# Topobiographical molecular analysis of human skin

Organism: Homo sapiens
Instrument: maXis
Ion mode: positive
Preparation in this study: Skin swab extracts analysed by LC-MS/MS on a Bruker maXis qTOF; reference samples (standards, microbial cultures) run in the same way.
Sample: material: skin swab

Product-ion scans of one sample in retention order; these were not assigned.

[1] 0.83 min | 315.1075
<mz_array>97.028 105.032 123.043 149.058 150.062 151.110 177.089 178.091 183.111 204.994 217.083 219.050 231.102 279.172</mz_array>
<intensity_array>5 67 5 73 14 5 100 10 5 5 5 5 6 6</intensity_array>

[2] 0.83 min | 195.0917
<mz_array>105.032 106.036 107.046 123.042 141.091 150.059 155.093 161.062 170.972 176.977 177.089 191.971 193.127</mz_array>
<intensity_array>100 8 6 25 6 5 5 5 6 6 12 7 6</intensity_array>

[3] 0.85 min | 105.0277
<mz_array>103.093</mz_array>
<intensity_array>100</intensity_array>

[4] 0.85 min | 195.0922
<mz_array>93.058 105.032 106.035 123.044 124.046 131.947 161.057 165.106 175.106 177.090 182.048 193.131 195.090</mz_array>
<intensity_array>7 100 6 24 10 5 6 5 7 15 5 6 5</intensity_array>

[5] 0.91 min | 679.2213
<mz_array>163.071 169.926 234.079 282.979 337.103 338.109 340.112 365.132 366.139 367.198 371.071 402.937 412.863 454.019</mz_array>
<intensity_array>7 6 6 8 79 11 7 100 36 7 6 6 6 7</intensity_array>

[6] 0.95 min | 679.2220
<mz_array>163.073 164.071 208.858 316.131 335.151 337.101 338.103 365.134 366.138 367.134 383.086 457.062 566.008</mz_array>
<intensity_array>13 7 10 7 7 41 18 100 29 5 8 6 7</intensity_array>

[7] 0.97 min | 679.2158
<mz_array>163.074 238.990 261.114 267.264 310.150 337.102 338.106 339.100 365.133 366.135 373.077 409.082 471.161 589.016</mz_array>
<intensity_array>7 7 7 7 8 69 36 7 100 46 8 8 9 7</intensity_array>

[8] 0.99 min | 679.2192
<mz_array>153.028 163.071 168.078 197.009 300.913 337.101 338.106 344.159 361.174 365.134 366.134 367.147 378.136 381.115</mz_array>
<intensity_array>8 12 8 7 8 88 9 11 7 100 27 12 8 11</intensity_array>

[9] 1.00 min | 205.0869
<mz_array>105.034 115.054 117.054 118.064 123.049 123.080 139.079 143.073 144.080 146.057 148.071 187.094 188.069 189.073</mz_array>
<intensity_array>13 9 10 13 8 8 8 8 11 34 8 8 100 16</intensity_array>

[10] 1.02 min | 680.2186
<mz_array>105.032 132.988 163.082 165.081 191.011 216.983 229.115 337.102 338.036 338.106 365.134 366.139 367.139 383.093</mz_array>
<intensity_array>5 5 6 5 5 6 5 55 5 9 100 18 6 7</intensity_array>

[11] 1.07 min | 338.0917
<mz_array>115.054 129.098 143.077 150.986 171.042 188.065 199.074 239.232 248.080 253.018 274.080 281.033 291.117 301.124</mz_array>
<intensity_array>55 55 53 68 63 100 53 55 61 53 53 63 58 68</intensity_array>

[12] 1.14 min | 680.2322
<mz_array>205.097 274.107 315.121 337.103 338.113 365.133 366.135 382.086 445.137 459.045 469.092 475.136 521.016 554.999</mz_array>
<intensity_array>6 6 6 56 17 100 28 8 6 6 7 6 6 7</intensity_array>

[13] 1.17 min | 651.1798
<mz_array>146.058 199.060 225.189 261.104 263.017 336.845 337.104 338.105 339.107 348.111 368.144 399.135 436.086 633.289</mz_array>
<intensity_array>8 10 8 14 8 8 100 13 9 10 9 10 10 8</intensity_array>

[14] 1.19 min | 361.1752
<mz_array>105.033 106.036 163.073 164.077 165.077</mz_array>
<intensity_array>42 5 100 15 3</intensity_array>

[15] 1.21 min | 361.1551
<mz_array>105.033 163.074 164.076 177.089</mz_array>
<intensity_array>44 100 17 4</intensity_array>

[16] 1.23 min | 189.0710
<mz_array>100.986 115.052 116.055 117.058 118.062 141.059 142.064 143.103 144.079 146.059 147.059 155.062 170.057 189.069</mz_array>
<intensity_array>6 25 11 29 18 11 8 6 28 100 13 7 14 12</intensity_array>

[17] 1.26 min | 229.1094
<mz_array>100.081 105.032 118.084 127.076 131.103 135.948 139.074 139.109 149.058 150.060 151.145 167.066 183.112 184.113</mz_array>
<intensity_array>8 29 12 9 9 8 9 10 100 14 8 12 36 27</intensity_array>

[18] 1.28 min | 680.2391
<mz_array>139.037 214.012 239.018 337.104 338.108 339.105 340.101 365.134 366.137 367.138 393.152 443.109 483.169 523.115</mz_array>
<intensity_array>5 5 6 30 20 9 5 100 28 9 6 6 6 8</intensity_array>

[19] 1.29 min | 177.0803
<mz_array>97.064 105.032 106.037 106.988 118.043 123.043 123.078 124.048 125.095 127.051 141.089 141.952 143.105 147.040</mz_array>
<intensity_array>9 100 11 14 10 22 9 11 10 9 23 10 22 9</intensity_array>

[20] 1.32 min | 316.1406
<mz_array>85.053 99.079 104.056 105.032 119.010 122.968 139.985 149.058 150.064 177.089 215.043 235.054 263.200 292.883</mz_array>
<intensity_array>5 5 6 62 5 4 5 100 12 84 5 6 5 5</intensity_array>

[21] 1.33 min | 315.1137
<mz_array>105.033 106.035 141.022 149.058 150.059 154.075 177.089 178.097 183.032 218.086 235.997 295.229 308.042 313.162</mz_array>
<intensity_array>34 7 8 95 14 8 100 14 7 7 8 7 8 12</intensity_array>

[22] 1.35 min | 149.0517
<mz_array>103.032 105.032 109.005 110.008 110.980 113.964 125.031 128.016 129.958 130.049 132.002</mz_array>
<intensity_array>6 100 7 6 7 8 9 7 7 7 5</intensity_array>

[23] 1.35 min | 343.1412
<mz_array>105.033 106.036 131.974 163.074 164.076 181.078 183.097 223.132 257.060 258.033 275.197 298.085 312.926 317.206</mz_array>
<intensity_array>49 8 5 100 16 4 31 5 7 4 5 4 5 5</intensity_array>

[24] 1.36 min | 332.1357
<mz_array>105.032 109.061 129.058 132.040 147.914 149.058 150.062 151.065 158.995 171.066 251.140 264.993 282.872 315.191</mz_array>
<intensity_array>29 3 5 4 4 100 26 6 4 3 4 3 4 4</intensity_array>

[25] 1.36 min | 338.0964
<mz_array>102.052 116.999 149.026 161.100 167.043 170.151 183.098 203.038 206.100 223.109 237.223 240.101 273.008 319.277</mz_array>
<intensity_array>40 40 44 42 40 50 100 44 48 44 50 50 46 44</intensity_array>

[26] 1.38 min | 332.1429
<mz_array>105.031 106.033 147.057 149.058 150.063 227.004 292.958</mz_array>
<intensity_array>25 5 3 100 14 3 3</intensity_array>

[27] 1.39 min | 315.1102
<mz_array>105.033 106.034 107.083 119.086 149.058 150.061 152.959 177.089 178.095 215.023 215.183 267.033 299.278 313.210</mz_array>
<intensity_array>51 11 6 6 100 12 6 72 12 7 6 7 6 6</intensity_array>

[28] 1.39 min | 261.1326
<mz_array>117.085 121.096 125.095 127.111 132.101 137.098 151.103 152.080 180.093 185.092 198.112 199.038 207.109 235.945</mz_array>
<intensity_array>37 35 66 40 100 74 40 44 37 44 68 39 42 39</intensity_array>

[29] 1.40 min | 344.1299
<mz_array>105.032 106.035 107.083 143.108 144.094 163.073 164.078 165.085 181.084 182.092 183.097 185.110 284.137 324.192</mz_array>
<intensity_array>23 3 3 4 3 100 14 4 3 3 13 3 4 3</intensity_array>

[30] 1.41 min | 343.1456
<mz_array>91.050 105.032 106.036 162.922 163.074 164.076 182.081 183.097 184.098 190.166 231.039 254.060 267.153 293.203</mz_array>
<intensity_array>5 44 8 4 100 7 5 14 6 4 4 4 4 4</intensity_array>

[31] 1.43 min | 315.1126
<mz_array>105.032 106.035 123.025 123.115 125.022 149.058 149.086 150.063 172.118 177.089 178.092 213.079 252.158 290.971</mz_array>
<intensity_array>53 9 7 6 6 100 7 8 6 66 12 7 6 6</intensity_array>

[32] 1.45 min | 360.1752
<mz_array>105.032 163.073 164.079 199.063</mz_array>
<intensity_array>26 100 13 4</intensity_array>

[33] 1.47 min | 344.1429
<mz_array>105.032 106.037 141.079 163.073 164.077 165.078 171.079 183.096 192.978 245.090 258.084 274.192 301.134 327.077</mz_array>
<intensity_array>41 8 4 100 12 9 4 10 4 8 5 4 5 10</intensity_array>

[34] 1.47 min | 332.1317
<mz_array>105.032 149.058 150.064</mz_array>
<intensity_array>21 100 11</intensity_array>

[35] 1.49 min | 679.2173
<mz_array>120.913 234.131 268.907 316.958 329.201 337.101 338.110 338.848 365.135 366.135 367.135 377.027 451.286 528.425</mz_array>
<intensity_array>6 6 6 6 6 75 15 6 100 20 8 6 6 8</intensity_array>

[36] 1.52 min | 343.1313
<mz_array>105.032 106.035 163.073 164.076 181.082</mz_array>
<intensity_array>29 8 100 12 5</intensity_array>

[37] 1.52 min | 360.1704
<mz_array>105.032 106.037 163.073 164.077 199.056</mz_array>
<intensity_array>25 4 100 14 4</intensity_array>

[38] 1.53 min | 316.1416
<mz_array>105.034 106.034 149.058 150.062 177.089 178.086 220.052 229.051 238.124 240.986 248.977 259.040 287.044 301.130</mz_array>
<intensity_array>54 10 92 17 100 5 6 5 6 6 6 6 6 6</intensity_array>

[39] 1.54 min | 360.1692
<mz_array>105.032 106.035 163.074 164.077 165.080 321.109</mz_array>
<intensity_array>39 6 100 18 3 4</intensity_array>

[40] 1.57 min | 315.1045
<mz_array>91.050 105.032 124.046 141.091 149.058 150.064 177.062 177.089 178.094 249.106 251.234 259.094 271.139 275.125</mz_array>
<intensity_array>3 36 3 3 100 8 3 65 9 4 4 4 3 4</intensity_array>

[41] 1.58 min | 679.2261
<mz_array>197.076 212.969 257.120 320.074 337.103 338.104 365.134 365.212 366.137 367.146 380.033 383.125 563.730 589.036</mz_array>
<intensity_array>5 5 5 5 57 13 100 5 21 6 5 5 6 5</intensity_array>

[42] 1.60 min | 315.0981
<mz_array>96.996 105.032 125.098 149.058 150.061 160.994 177.089 178.092 180.958 200.094 207.203 251.238 263.071 271.270</mz_array>
<intensity_array>6 42 5 100 25 5 74 21 6 6 6 6 6 6</intensity_array>

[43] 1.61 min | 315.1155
<mz_array>99.075 105.032 116.999 149.058 151.066 171.071 177.089 178.090 179.104 198.021 207.046 221.079 283.186 313.126</mz_array>
<intensity_array>6 62 5 100 6 5 87 22 7 7 6 6 5 6</intensity_array>

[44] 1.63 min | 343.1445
<mz_array>105.032 106.036 163.074 164.077 183.099 333.043</mz_array>
<intensity_array>33 5 100 16 4 3</intensity_array>

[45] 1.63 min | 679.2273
<mz_array>163.077 181.049 182.212 212.981 239.070 261.111 267.059 337.101 338.108 365.133 366.137 369.159 424.198 610.920</mz_array>
<intensity_array>6 7 6 6 6 6 6 55 13 100 18 7 7 6</intensity_array>

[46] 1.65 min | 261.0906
<mz_array>97.108 113.062 126.098 130.083 165.086 177.088 207.136 216.919 217.168 226.926 227.160 235.087 235.118 243.227</mz_array>
<intensity_array>69 100 51 53 56 44 47 49 47 51 49 56 64 51</intensity_array>

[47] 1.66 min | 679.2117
<mz_array>150.069 163.069 199.066 303.086 324.242 337.101 338.108 365.131 366.136 367.142 383.070 544.501 548.125 560.016</mz_array>
<intensity_array>5 9 5 5 5 52 11 100 22 8 5 5 5 5</intensity_array>

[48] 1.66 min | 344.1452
<mz_array>105.032 106.034 107.038 112.968 125.104 145.101 163.073 164.078 227.999 269.155 299.091 302.142 315.166 319.174</mz_array>
<intensity_array>40 6 6 5 5 5 100 14 5 5 5 7 5 5</intensity_array>

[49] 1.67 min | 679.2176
<mz_array>199.060 244.095 311.194 337.101 338.109 339.106 365.134 366.136 367.135 501.480 508.956 545.178 630.744 673.018</mz_array>
<intensity_array>4 5 4 63 5 4 100 16 10 5 5 4 4 5</intensity_array>

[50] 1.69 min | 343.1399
<mz_array>105.032 106.036 132.102 147.028 149.018 163.074 164.079 165.080 169.061 183.092 261.050 307.202 327.071 341.171</mz_array>
<intensity_array>55 7 4 3 4 100 11 6 4 4 4 4 5 6</intensity_array>

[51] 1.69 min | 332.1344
<mz_array>105.032 106.032 132.100 149.058 150.063 210.981 312.047 330.096</mz_array>
<intensity_array>24 3 3 100 17 3 3 4</intensity_array>

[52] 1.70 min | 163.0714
<mz_array>103.050 105.032 106.037 109.100 121.039 133.050 137.035 137.061 139.983 147.023 148.112 161.067 161.105 163.073</mz_array>
<intensity_array>5 100 10 5 5 7 7 5 6 5 5 5 5 58</intensity_array>

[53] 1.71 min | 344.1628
<mz_array>105.033 106.036 124.995 163.073 164.077 183.097 197.012 221.147 237.214 264.114 271.028 301.141 324.181 328.188</mz_array>
<intensity_array>46 9 5 100 19 5 5 7 5 5 5 5 5 5</intensity_array>

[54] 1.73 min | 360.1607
<mz_array>105.032 106.036 163.074 164.077 165.077</mz_array>
<intensity_array>33 4 100 13 4</intensity_array>

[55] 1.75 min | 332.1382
<mz_array>105.031 106.032 149.058 150.063 151.065 315.122</mz_array>
<intensity_array>10 5 100 17 4 13</intensity_array>

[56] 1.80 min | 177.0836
<mz_array>105.031 106.036 120.053 123.040 123.080 141.053 141.090 142.094 143.065 143.102 161.054 166.030 174.970 175.151</mz_array>
<intensity_array>100 22 13 29 18 14 52 13 19 13 14 14 14 18</intensity_array>

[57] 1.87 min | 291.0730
<mz_array>103.052 115.053 123.043 139.038 140.040 147.042 151.037 153.051 165.053 166.060 205.096 207.064 249.075 273.074</mz_array>
<intensity_array>11 8 30 100 20 20 10 7 21 8 11 28 9 24</intensity_array>

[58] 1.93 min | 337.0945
<mz_array>105.072 120.081 139.034 165.083 181.049 223.097 228.105 269.035 273.062 295.024 303.301 304.166 313.038 331.206</mz_array>
<intensity_array>59 64 100 54 54 92 64 54 56 51 54 74 51 54</intensity_array>

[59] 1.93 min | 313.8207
<mz_array>105.032 106.034 129.063 139.036 149.058 177.090 181.087 189.054 216.116 263.150 283.160 294.212 295.155 311.145</mz_array>
<intensity_array>12 6 6 6 100 51 5 6 5 7 6 5 6 5</intensity_array>

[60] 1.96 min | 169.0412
<mz_array>97.067 107.082 109.029 109.061 113.094 121.096 124.039 126.028 133.063 139.041 140.080 141.053 142.057 151.049</mz_array>
<intensity_array>8 7 17 7 7 8 10 17 8 11 7 100 16 8</intensity_array>

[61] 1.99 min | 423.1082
<mz_array>119.047 123.043 124.047 128.034 139.037 147.039 165.052 223.093 225.108 291.084 292.086 293.088 342.720 366.136</mz_array>
<intensity_array>16 35 18 10 62 15 13 31 28 100 25 15 10 10</intensity_array>

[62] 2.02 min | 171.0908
<mz_array>95.044 96.092 109.025 109.062 110.028 111.007 126.030 127.110 141.053 147.053 148.982 151.076 160.069 169.049</mz_array>
<intensity_array>16 14 50 20 14 19 24 12 65 16 15 12 16 100</intensity_array>

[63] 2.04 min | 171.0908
<mz_array>93.032 109.099 125.038 125.060 126.028 139.037 141.053 142.056 151.036 152.110 154.019 155.068 155.106 169.048</mz_array>
<intensity_array>13 14 13 24 15 12 100 14 16 12 13 12 15 58</intensity_array>

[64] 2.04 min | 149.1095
<mz_array>105.033 116.029 116.048 117.092 147.076</mz_array>
<intensity_array>100 20 20 18 20</intensity_array>

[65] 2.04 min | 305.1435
<mz_array>113.059 122.034 123.041 134.045 136.078 137.058 138.062 139.066 150.037 151.040 169.062 186.125 233.110 303.291</mz_array>
<intensity_array>14 21 14 10 11 100 14 11 11 11 12 12 12 14</intensity_array>

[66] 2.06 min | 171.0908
<mz_array>93.035 97.063 109.025 111.006 126.029 126.065 130.044 141.054 141.081 142.055 144.101 151.074 152.038 169.048</mz_array>
<intensity_array>10 12 41 14 23 11 11 85 11 17 13 19 16 100</intensity_array>

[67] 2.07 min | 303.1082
<mz_array>94.041 121.989 122.034 137.058 138.063 139.063 149.957 152.057 177.106 233.014 241.087 267.833 273.110 284.179</mz_array>
<intensity_array>6 5 27 100 13 8 6 11 5 5 6 6 10 9</intensity_array>

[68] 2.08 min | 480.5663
<mz_array>117.102 129.104 149.065 168.042 253.093 267.152 276.151 283.147 308.011 315.125 440.197 459.343 462.230 474.917</mz_array>
<intensity_array>58 100 65 63 81 70 67 98 60 79 65 58 65 100</intensity_array>

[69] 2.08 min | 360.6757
<mz_array>105.032 106.036 110.071 163.074 163.102 164.077 167.068 171.094 181.048 253.090 310.101 343.151 356.184</mz_array>
<intensity_array>31 8 4 100 4 11 3 3 6 4 3 16 9</intensity_array>

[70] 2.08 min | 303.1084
<mz_array>94.038 104.078 107.048 113.063 122.035 137.058 152.060 159.032 199.077 205.074 267.823 273.111 285.274 301.134</mz_array>
<intensity_array>9 6 6 5 22 100 7 5 5 7 5 10 7 6</intensity_array>

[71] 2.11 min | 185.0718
<mz_array>97.968 99.043 110.035 111.042 113.963 123.043 123.078 125.058 140.046 147.081 153.053 154.060 155.066 165.088</mz_array>
<intensity_array>23 12 13 17 12 11 17 32 10 13 100 62 12 24</intensity_array>

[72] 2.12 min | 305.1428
<mz_array>94.039 111.118 113.061 122.034 129.098 137.058 138.060 152.058 153.071 159.077 163.145 215.055 219.053 273.106</mz_array>
<intensity_array>12 6 9 23 15 100 16 8 9 6 6 7 6 10</intensity_array>

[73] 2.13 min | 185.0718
<mz_array>110.032 111.040 111.080 123.078 125.058 126.062 139.038 141.957 142.061 153.052 154.059 155.034 165.089 170.058</mz_array>
<intensity_array>17 12 11 14 49 13 12 16 8 100 42 11 17 25</intensity_array>

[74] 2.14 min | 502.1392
<mz_array>127.043 137.057 138.062 172.985 181.068 213.088 223.118 265.146 273.107 303.123 340.101 342.102 382.969 461.113</mz_array>
<intensity_array>29 100 43 22 24 25 26 24 22 22 22 23 32 25</intensity_array>

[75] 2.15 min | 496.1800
<mz_array>125.058 139.038 153.053 154.061 163.061 170.058 185.079 186.081 227.093 251.084 281.098 299.112 317.119 347.132</mz_array>
<intensity_array>10 6 34 10 6 9 100 11 6 7 14 11 9 17</intensity_array>

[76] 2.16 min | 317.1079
<mz_array>105.031 106.037 133.047 149.059 150.062 169.061 171.099 177.089 197.080 209.077 227.091 263.091 281.097 299.202</mz_array>
<intensity_array>62 11 9 100 21 10 51 100 10 10 18 14 10 10</intensity_array>

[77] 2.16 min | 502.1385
<mz_array>105.030 118.087 125.062 143.113 149.021 154.060 192.060 241.122 261.110 267.155 282.090 285.164 307.095 328.026</mz_array>
<intensity_array>73 85 73 79 79 73 73 70 100 82 70 85 79 70</intensity_array>

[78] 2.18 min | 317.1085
<mz_array>105.032 149.058 150.060 170.061 171.098 177.089 182.063 189.052 194.058 197.078 209.077 251.089 263.088 281.101</mz_array>
<intensity_array>16 100 22 12 14 35 12 11 11 28 21 14 31 11</intensity_array>

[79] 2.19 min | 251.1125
<mz_array>105.033 129.024 131.087 139.063 179.070 184.928 192.098 217.100 231.051 232.074 233.077 238.207 249.107 249.200</mz_array>
<intensity_array>93 79 97 79 76 83 83 86 86 83 100 83 86 86</intensity_array>

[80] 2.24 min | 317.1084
<mz_array>105.033 149.058 167.068 177.089 182.055 194.056 197.079 209.078 227.088 235.093 251.093 253.104 263.090 281.100</mz_array>
<intensity_array>27 100 17 65 18 52 42 90 35 17 15 15 52 35</intensity_array>

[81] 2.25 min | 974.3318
<mz_array>185.080 186.083 197.074 209.080 281.100 317.122 318.126 347.131 479.171 496.200 497.204 498.141 501.157 502.157</mz_array>
<intensity_array>100 21 14 16 16 57 17 37 18 69 28 14 82 16</intensity_array>

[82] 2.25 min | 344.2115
<mz_array>105.032 106.037 127.036 133.085 153.052 154.058 163.074 164.076 177.109 185.080 211.074 275.102 327.200 328.208</mz_array>
<intensity_array>54 11 10 25 9 15 100 21 17 68 8 11 59 14</intensity_array>

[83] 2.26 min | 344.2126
<mz_array>105.031 133.084 163.074 164.076 177.110 179.123 185.079 187.105 211.076 215.104 221.135 283.175 327.200 328.202</mz_array>
<intensity_array>31 34 100 14 17 4 12 8 5 4 7 5 36 9</intensity_array>

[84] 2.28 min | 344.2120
<mz_array>105.031 106.036 133.085 163.074 164.076 165.089 177.111 187.106 239.147 283.174 327.087 327.199 328.204 329.208</mz_array>
<intensity_array>21 5 28 100 14 4 17 4 4 7 4 56 13 4</intensity_array>

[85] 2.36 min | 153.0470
<mz_array>93.032 94.033 95.046 97.988 110.035 111.081 117.041 124.110 125.059 126.065 132.020 134.093 137.057 151.073</mz_array>
<intensity_array>21 6 9 6 8 7 6 6 100 10 6 8 9 7</intensity_array>

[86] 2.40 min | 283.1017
<mz_array>99.041 115.054 123.040 125.095 150.022 151.076 159.137 161.059 189.104 209.114 238.179 239.119 265.141 281.131</mz_array>
<intensity_array>38 39 51 100 33 41 41 38 38 48 45 36 90 91</intensity_array>

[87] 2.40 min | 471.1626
<mz_array>134.045 153.099 209.078 213.110 214.044 243.080 261.113 283.163 298.109 300.020 305.090 382.242 458.240 469.161</mz_array>
<intensity_array>79 45 77 89 57 73 52 100 46 45 45 46 46 75</intensity_array>

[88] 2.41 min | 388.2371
<mz_array>133.085 134.087 177.111 178.114 207.138 221.137 239.151 265.163 283.174 309.190 327.199 371.226 372.228 373.229</mz_array>
<intensity_array>32 4 35 6 7 12 5 3 4 5 3 100 23 4</intensity_array>

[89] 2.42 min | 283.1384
<mz_array>105.030 111.118 127.076 144.118 153.069 167.068 186.111 211.027 233.056 247.145 265.141 266.145 281.099 281.135</mz_array>
<intensity_array>39 43 41 39 41 48 43 39 39 49 51 45 52 100</intensity_array>

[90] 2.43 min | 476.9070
<mz_array>129.101 134.044 143.117 171.111 186.115 214.119 215.141 233.077 265.141 301.151 398.236 418.883 470.930 475.157</mz_array>
<intensity_array>41 91 100 87 32 40 38 37 35 46 34 47 57 33</intensity_array>

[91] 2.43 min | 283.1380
<mz_array>96.996 109.059 137.021 147.037 153.055 153.087 161.102 167.108 187.110 233.110 264.082 265.138 266.142 281.133</mz_array>
<intensity_array>52 48 48 48 50 61 50 50 87 48 48 72 87 100</intensity_array>
